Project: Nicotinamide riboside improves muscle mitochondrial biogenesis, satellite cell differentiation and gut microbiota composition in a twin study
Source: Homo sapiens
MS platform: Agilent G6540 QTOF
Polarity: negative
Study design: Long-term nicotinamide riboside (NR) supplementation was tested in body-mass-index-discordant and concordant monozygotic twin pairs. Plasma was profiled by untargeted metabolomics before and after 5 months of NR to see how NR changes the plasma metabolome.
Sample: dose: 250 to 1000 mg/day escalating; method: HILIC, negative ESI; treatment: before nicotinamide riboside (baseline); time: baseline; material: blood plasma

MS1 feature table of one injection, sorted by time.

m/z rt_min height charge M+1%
268.987 7.63 1.2e3 - -
318.989 7.63 1.0e3 - -
616.997 7.63 8.6e2 - -
291.005 7.63 8.1e2 - -
396.990 7.64 1.0e3 - -
464.998 7.64 9.6e2 - -
646.998 7.64 8.7e2 - -
428.995 7.65 8.6e2 - -
368.989 7.66 9.5e2 - -
348.998 7.66 9.2e2 - -
356.993 7.66 9.0e2 - -
488.999 7.66 8.1e2 - -
474.997 7.66 8.1e2 - -
638.999 7.66 7.9e2 - -
326.990 7.67 1.2e3 - -
504.997 7.67 1.0e3 - -
560.989 7.67 9.3e2 - -
384.995 7.67 9.1e2 - -
438.990 7.67 8.6e2 - -
450.992 7.67 8.5e2 - -
582.997 7.67 7.9e2 - -
324.993 7.68 1.0e3 - -
296.997 7.68 8.3e2 - -
664.998 7.69 7.9e2 - -
446.990 7.70 9.9e2 - -
522.996 7.70 9.8e2 - -
496.995 7.70 7.9e2 - -
672.995 7.70 7.8e2 - -
431.002 7.71 8.5e2 - -
588.994 7.71 8.3e2 - -
498.992 7.71 7.9e2 - -
771.002 7.71 7.9e2 - -
449.000 7.72 7.9e2 - -
518.990 7.72 7.8e2 - -
536.996 7.73 8.8e2 - -
482.996 7.73 8.4e2 - -
486.994 7.73 8.4e2 - -
500.995 7.74 9.1e2 - -
226.997 7.74 8.8e2 - -
426.987 7.74 8.6e2 - -
516.998 7.74 8.2e2 - -
370.999 7.75 8.4e2 - -
326.991 7.76 1.2e3 - -
294.985 7.76 9.2e2 - -
386.993 7.76 8.7e2 - -
374.990 7.76 8.7e2 - -
336.992 7.77 9.5e2 - -
458.992 7.77 9.2e2 - -
308.998 7.77 9.2e2 - -
879.015 7.77 8.6e2 - -
314.989 7.77 8.1e2 - -
567.001 7.77 8.0e2 - -
520.992 7.77 7.8e2 - -
470.992 7.78 8.6e2 - -
444.992 7.78 8.0e2 - -
781.001 7.78 7.9e2 - -
422.997 7.79 7.9e2 - -
595.000 7.82 8.0e2 - -
394.993 7.82 7.9e2 - -
408.996 7.83 8.6e2 - -
314.992 7.84 9.0e2 - -
392.987 7.84 8.8e2 - -
354.991 7.84 7.9e2 - -
426.996 7.85 8.1e2 - -
244.986 7.86 9.3e2 - -
362.989 7.86 8.4e2 - -
418.993 7.86 8.0e2 - -
440.994 7.86 8.0e2 - -
352.991 7.87 9.1e2 - -
774.999 7.87 8.4e2 - -
490.994 7.87 8.0e2 - -
259.001 7.87 8.0e2 - -
697.006 7.88 9.3e2 - -
622.997 7.88 8.3e2 - -
484.984 7.88 8.0e2 - -
350.992 7.89 1.0e3 - -
256.989 7.89 8.3e2 - -
581.001 7.89 8.2e2 - -
384.994 7.91 9.7e2 - -
318.985 7.91 8.6e2 - -
719.003 7.91 8.1e2 - -
686.998 7.93 7.9e2 - -
356.996 7.94 1.2e3 - -
226.995 7.94 7.8e2 - -
440.998 7.95 1.0e3 - -
450.989 7.95 9.6e2 - -
730.998 7.95 8.2e2 - -
557.000 7.95 8.1e2 - -
640.996 7.95 8.1e2 - -
473.004 7.95 8.0e2 - -
544.996 7.95 7.9e2 - -
487.000 7.96 8.5e2 - -
400.998 7.96 8.1e2 - -
549.001 7.97 8.9e2 - -
420.993 7.97 8.0e2 - -
434.999 7.97 7.9e2 - -
603.004 7.98 9.2e2 - -
306.997 7.98 8.6e2 - -
598.997 7.98 8.1e2 - -
446.997 7.98 8.0e2 - -
382.996 7.99 1.0e3 - -
113.988 8.01 8.4e2 - -
236.979 8.01 7.9e2 - -
392.988 8.01 7.9e2 - -
341.000 8.02 9.8e2 - -
310.997 8.02 8.2e2 - -
540.993 8.03 7.9e2 - -
456.991 8.05 8.1e2 - -
508.991 8.05 8.0e2 - -
318.984 8.06 1.2e3 - -
320.995 8.06 7.9e2 - -
596.999 8.07 8.0e2 - -
338.990 8.07 7.9e2 - -
338.998 8.15 8.9e2 - -
350.993 8.17 1.0e3 - -
160.842 8.21 8.8e2 - -
236.980 8.22 8.4e2 - -
538.996 8.25 8.1e2 - -
577.001 8.25 8.0e2 - -
256.986 8.26 7.9e2 - -
667.002 8.29 8.3e2 - -
230.987 8.29 8.1e2 - -
695.005 8.30 8.4e2 - -
376.993 8.30 7.9e2 - -
416.992 8.30 7.9e2 - -
162.839 8.33 9.9e2 - -
356.991 8.34 9.1e2 - -
324.992 8.35 9.5e2 - -
340.998 8.35 8.4e2 - -
504.999 8.35 8.0e2 - -
118.993 8.36 8.2e2 - -
374.993 8.37 9.3e2 - -
421.000 8.37 7.8e2 - -
382.995 8.38 9.4e2 - -
458.991 8.38 8.7e2 - -
562.994 8.38 7.8e2 - -
521.003 8.40 9.9e2 - -
423.001 8.40 7.8e2 - -
350.992 8.41 8.8e2 - -
244.988 8.41 8.2e2 - -
390.998 8.43 9.6e2 - -
436.996 8.43 8.1e2 - -
534.997 8.43 8.1e2 - -
368.988 8.44 1.0e3 - -
406.992 8.44 8.8e2 - -
314.993 8.44 8.6e2 - -
761.006 8.46 8.3e2 - -
256.987 8.46 8.0e2 - -
356.998 8.47 9.9e2 - -
422.994 8.47 9.1e2 - -
548.998 8.47 8.3e2 - -
344.985 8.47 8.2e2 - -
438.995 8.48 9.2e2 - -
550.999 8.48 8.2e2 - -
408.993 8.49 9.7e2 - -
418.993 8.49 8.3e2 - -
294.983 8.50 8.8e2 - -
554.997 8.50 7.9e2 - -
262.994 8.51 1.0e3 - -
228.991 8.51 9.4e2 - -
324.996 8.56 1.0e3 - -
368.994 8.56 8.5e2 - -
372.994 8.56 8.0e2 - -
259.000 8.57 8.4e2 - -
422.996 8.58 9.8e2 - -
468.994 8.58 9.2e2 - -
348.992 8.58 8.7e2 - -
300.993 8.59 9.5e2 - -
496.993 8.59 8.4e2 - -
244.986 8.60 8.2e2 - -
400.993 8.61 8.6e2 - -
268.989 8.62 1.1e3 - -
613.004 8.62 8.5e2 - -
352.993 8.63 8.7e2 - -
339.000 8.63 7.9e2 - -
514.998 8.64 9.0e2 - -
550.997 8.64 8.8e2 - -
306.999 8.64 8.1e2 - -
478.999 8.65 8.2e2 - -
434.994 8.68 8.2e2 - -
582.994 8.69 8.4e2 - -
482.992 8.69 8.4e2 - -
396.996 8.69 8.0e2 - -
440.995 8.70 1.1e3 - -
356.996 8.70 1.0e3 - -
306.996 8.70 9.5e2 - -
666.999 8.70 8.1e2 - -
391.001 8.72 9.4e2 - -
464.998 8.72 8.0e2 - -
512.999 8.73 8.1e2 - -
274.995 8.74 9.9e2 - -
711.002 8.74 8.2e2 - -
605.001 8.75 9.6e2 - -
466.993 8.75 8.5e2 - -
244.986 8.76 9.5e2 - -
440.996 8.76 8.8e2 - -
338.992 8.77 8.1e2 - -
649.001 8.77 8.0e2 - -
520.996 8.77 7.9e2 - -
538.994 8.78 8.6e2 - -
